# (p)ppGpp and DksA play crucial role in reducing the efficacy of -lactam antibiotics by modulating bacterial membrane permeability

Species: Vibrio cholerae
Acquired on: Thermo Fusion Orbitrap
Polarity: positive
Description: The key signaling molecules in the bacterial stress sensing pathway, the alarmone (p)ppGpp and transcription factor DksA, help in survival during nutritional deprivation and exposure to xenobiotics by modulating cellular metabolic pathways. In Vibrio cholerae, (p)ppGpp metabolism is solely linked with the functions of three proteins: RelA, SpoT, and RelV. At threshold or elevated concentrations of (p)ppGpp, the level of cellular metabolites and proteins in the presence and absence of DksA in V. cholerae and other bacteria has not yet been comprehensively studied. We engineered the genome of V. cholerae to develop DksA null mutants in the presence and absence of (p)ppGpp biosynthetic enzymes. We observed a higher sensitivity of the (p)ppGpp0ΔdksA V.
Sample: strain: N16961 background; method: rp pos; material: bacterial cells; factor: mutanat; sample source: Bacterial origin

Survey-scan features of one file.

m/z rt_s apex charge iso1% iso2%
203.1067 8 3.7e3 - - -
137.1074 10 2.9e3 - - -
194.1621 15 4.5e3 - - -
450.1135 15 4.1e3 - - -
161.9696 15 3.7e3 - - -
148.9758 17 3.3e4 - - -
175.1329 17 5.5e3 - - -
430.0887 17 5.4e3 - - -
223.0966 17 3.5e3 - - -
241.1799 19 3.7e3 - - -
136.1203 19 3.3e3 - - -
146.9376 19 3.3e3 - - -
141.0547 19 3.1e3 - - -
129.0547 20 5.0e3 - - -
139.1393 20 4.4e3 - - -
207.2108 20 3.6e3 - - -
70.0653 20 3.6e3 - - -
153.0544 20 2.8e3 - - -
300.2615 20 2.6e3 - - -
189.1122 20 2.5e3 - - -
175.1482 22 4.8e3 - - -
199.1330 22 3.8e3 - - -
305.2518 22 2.5e3 - - -
374.1031 24 9.1e3 - - -
171.1016 24 6.1e3 - - -
117.0547 24 3.2e3 - - -
159.0132 24 2.6e3 - - -
211.1329 26 4.0e3 - - -
228.2040 26 3.4e3 - - -
81.0449 27 3.9e3 - - -
179.1795 27 2.9e3 - - -
165.0910 29 3.8e4 - - -
141.0911 29 8.5e3 - - -
183.1016 29 7.2e3 - - -
223.1604 29 4.8e3 - - -
129.0660 31 3.3e3 - - -
252.1888 31 2.9e3 - - -
236.2091 31 2.9e3 - - -
125.9863 33 2.9e4 - - -
162.9914 33 2.7e4 - - -
161.0122 33 2.5e4 - - -
166.9863 33 1.6e4 - - -
143.9969 33 1.2e4 - - -
193.1204 36 1.6e4 - - -
175.1094 38 3.9e4 - - -
301.1411 38 3.8e4 - - -
299.1984 38 3.2e4 - - -
441.2975 38 2.8e4 - - -
185.1148 38 2.6e4 - - -
225.1826 38 2.3e4 - - -
243.0265 43 2.1e4 - - -
302.0636 45 2.9e4 - - -
277.2486 45 9.8e3 - - -
115.0371 47 2.6e4 - - -
113.0234 47 1.4e4 - - -
191.1026 47 1.0e4 - - -
138.0550 47 8.2e3 - - -
146.0812 47 7.5e3 - - -
70.0653 49 3.5e4 - - -
235.0925 49 3.2e4 - - -
261.0370 49 3.0e4 - - -
429.0897 49 2.7e4 - - -
127.0391 49 2.3e4 - - -
320.1453 49 2.3e4 - - -
207.0976 49 2.0e4 - - -
276.1190 49 1.9e4 - - -
248.1241 49 1.7e4 - - -
186.0761 49 1.5e4 - - -
405.0096 49 1.1e4 - - -
173.0921 49 1.1e4 - - -
333.1405 49 9.6e3 - - -
206.1023 49 9.0e3 - - -
99.0442 49 8.6e3 - - -
141.0909 49 7.3e3 - - -
171.0053 49 6.6e3 - - -
115.0389 49 6.5e3 - - -
220.0816 49 6.2e3 - - -
277.1031 50 3.1e4 - - -
484.2016 50 2.7e4 - - -
97.0285 50 2.4e4 - - -
219.0976 50 2.2e4 - - -
670.0769 50 2.0e4 - - -
671.0612 50 1.5e4 - - -
213.0159 50 1.4e4 - - -
145.0496 50 1.4e4 - - -
119.0166 50 1.3e4 - - -
85.0285 50 1.1e4 - - -
445.0024 50 8.7e3 - - -
198.0863 50 8.0e3 - - -
129.0544 50 5.1e3 - - -
239.2369 50 4.0e3 - - -
148.9757 52 2.0e4 - - -
583.0649 52 1.1e4 - - -
368.0232 52 9.6e3 - - -
130.9651 52 8.5e3 - - -
112.1203 52 6.9e3 - - -
119.0704 52 4.8e3 - - -
223.1693 52 4.8e3 - - -
225.1962 52 4.6e3 - - -
165.0910 54 3.8e4 - - -
217.0319 54 1.8e4 - - -
237.0793 54 1.2e4 - - -
604.0429 54 8.9e3 - - -
161.0961 54 5.2e3 - - -
178.9927 56 3.8e4 - - -
403.1276 56 2.1e4 - - -
204.9924 56 1.8e4 - - -
125.0390 56 1.8e4 - - -
203.0037 56 1.5e4 - - -
334.9964 56 1.4e4 - - -
203.1795 56 7.3e3 - - -
137.0962 56 6.5e3 - - -
270.9527 56 6.4e3 - - -
356.9783 56 5.5e3 - - -
130.1591 56 4.8e3 - - -
322.9698 58 1.2e4 - - -
463.0008 58 7.8e3 - - -
176.9975 58 6.8e3 - - -
362.9853 58 6.1e3 - - -
255.1452 58 6.1e3 - - -
235.2462 58 5.4e3 - - -
253.2526 58 4.1e3 - - -
235.1541 58 3.8e3 - - -
272.9855 58 3.4e3 - - -
256.1601 58 2.8e3 - - -
293.0085 59 3.2e4 - - -
306.9974 59 2.8e4 - - -
174.0874 59 2.4e4 - - -
291.0198 59 1.5e4 - - -
321.9620 59 1.5e4 - - -
233.9458 59 1.3e4 - - -
441.0190 59 1.3e4 - - -
234.9536 59 1.3e4 - - -
183.1015 59 9.6e3 - - -
322.9929 59 8.7e3 - - -
341.0035 59 8.1e3 - - -
218.1024 59 5.7e3 - - -
171.1015 59 5.4e3 - - -
179.1067 59 3.8e3 - - -
246.1812 61 1.1e4 - - -
369.0072 61 1.0e4 - - -
466.9842 61 8.4e3 - - -
503.0288 61 8.1e3 - - -
189.0734 61 8.0e3 - - -
481.0468 61 8.0e3 - - -
497.0119 61 7.3e3 - - -
239.0663 61 6.9e3 - - -
348.0286 61 6.7e3 - - -
153.0339 61 5.8e3 - - -
223.1603 61 5.4e3 - - -
86.1047 61 3.3e3 - - -
245.1133 63 2.9e4 - - -
179.0171 63 2.7e4 - - -
162.9737 63 2.5e4 - - -
80.0208 63 1.3e4 - - -
178.9460 63 1.1e4 - - -
246.1271 63 6.0e3 - - -
139.0537 63 5.3e3 - - -
136.1050 63 3.8e3 - - -
484.2017 65 2.3e4 - - -
102.9991 65 1.5e4 - - -
227.0863 65 1.3e4 - - -
240.9876 65 1.2e4 - - -
672.1065 65 1.1e4 - - -
180.9842 65 1.1e4 - - -
130.9650 65 9.9e3 - - -
233.1571 65 7.5e3 - - -
317.2121 65 7.1e3 - - -
118.0500 65 4.4e3 - - -
227.9383 65 4.1e3 - - -
247.1289 66 3.4e4 - - -
196.1002 66 2.6e4 - - -
260.1970 66 1.2e4 - - -
378.3216 66 1.0e4 - - -
194.9902 66 7.8e3 - - -
282.2792 66 4.9e3 - - -
484.1169 68 2.6e4 - - -
242.5620 68 2.4e4 - - -
392.3372 68 1.5e4 - - -
392.0343 68 8.5e3 - - -
175.1077 68 6.7e3 - - -
245.0769 68 6.1e3 - - -
181.0287 68 5.6e3 - - -
718.0996 68 4.3e3 - - -
697.1207 68 4.3e3 - - -
487.1784 70 2.2e4 - - -
137.0459 70 2.0e4 - - -
371.0364 70 1.8e4 - - -
130.0863 70 9.8e3 - - -
189.0870 70 9.0e3 - - -
375.2240 70 8.1e3 - - -
146.0924 70 7.4e3 - - -
468.0295 70 6.0e3 - - -
308.0643 70 5.8e3 - - -
93.0128 70 5.1e3 - - -
433.0070 70 4.9e3 - - -
313.2140 70 4.4e3 - - -
468.0198 70 4.3e3 - - -
372.1059 72 3.8e4 - - -
373.1049 72 3.0e4 - - -
